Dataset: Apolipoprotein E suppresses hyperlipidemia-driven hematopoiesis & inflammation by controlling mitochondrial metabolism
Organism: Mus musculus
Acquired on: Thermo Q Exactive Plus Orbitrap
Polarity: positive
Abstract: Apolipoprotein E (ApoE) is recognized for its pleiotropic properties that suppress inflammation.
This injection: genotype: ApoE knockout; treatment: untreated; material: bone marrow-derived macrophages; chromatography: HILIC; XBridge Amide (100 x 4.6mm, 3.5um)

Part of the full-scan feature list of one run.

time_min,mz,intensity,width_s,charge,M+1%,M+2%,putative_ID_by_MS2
9.85,154.059,2.5e6,15,-,-,-,
9.85,162.112,2.0e6,13,1,11,-,C7H16NO3+
9.87,200.068,2.0e6,13,-,-,-,
9.87,104.997,1.5e6,10,-,-,-,
9.87,176.041,1.3e6,15,-,-,-,
9.87,132.077,1.1e6,13,-,-,-,
9.90,79.990,3.2e6,55,-,-,-,
9.90,530.981,2.0e6,55,-,-,-,
9.93,366.975,4.1e6,52,-,-,-,
9.93,187.004,2.4e6,36,-,-,-,
9.93,120.966,2.3e6,49,-,-,-,
9.96,186.992,8.1e6,132,-,-,-,
9.96,164.029,3.2e6,13,-,-,-,
9.96,328.035,1.8e6,11,-,-,-,
9.96,104.996,1.7e6,78,-,-,-,
9.96,492.041,1.1e6,10,-,-,-,
9.98,64.016,1.9e8,7,-,-,-,
9.98,202.969,4.7e6,51,-,-,-,
9.98,246.032,1.5e6,11,-,-,-,
10.01,448.978,2.7e6,47,-,-,-,
10.07,186.986,3.3e6,64,-,-,-,
10.15,104.992,2.5e8,11,-,-,-,
10.15,64.016,1.9e8,13,-,-,-,
10.15,435.009,3.9e6,126,-,-,-,
10.20,433.035,1.1e6,127,-,-,-,
10.23,104.992,2.5e8,10,-,-,-,
10.23,64.016,1.9e8,8,-,-,-,
10.23,66.333,1.5e6,46,-,-,-,
10.26,105.042,1.0e8,15,-,-,-,
10.26,268.983,4.1e6,129,-,-,-,
10.26,186.987,3.6e6,24,-,-,-,
10.31,64.016,1.9e8,8,-,-,-,
10.31,284.009,2.5e6,11,-,-,-,
10.31,134.019,1.9e6,13,-,-,-,
10.31,120.003,1.8e6,13,-,-,-,
10.31,448.015,1.2e6,11,-,-,-,
10.34,105.996,5.7e6,20,-,-,-,
10.34,104.107,3.3e6,5,-,-,-,
10.36,64.016,1.9e8,10,-,-,-,
10.36,105.042,1.0e8,8,-,-,-,
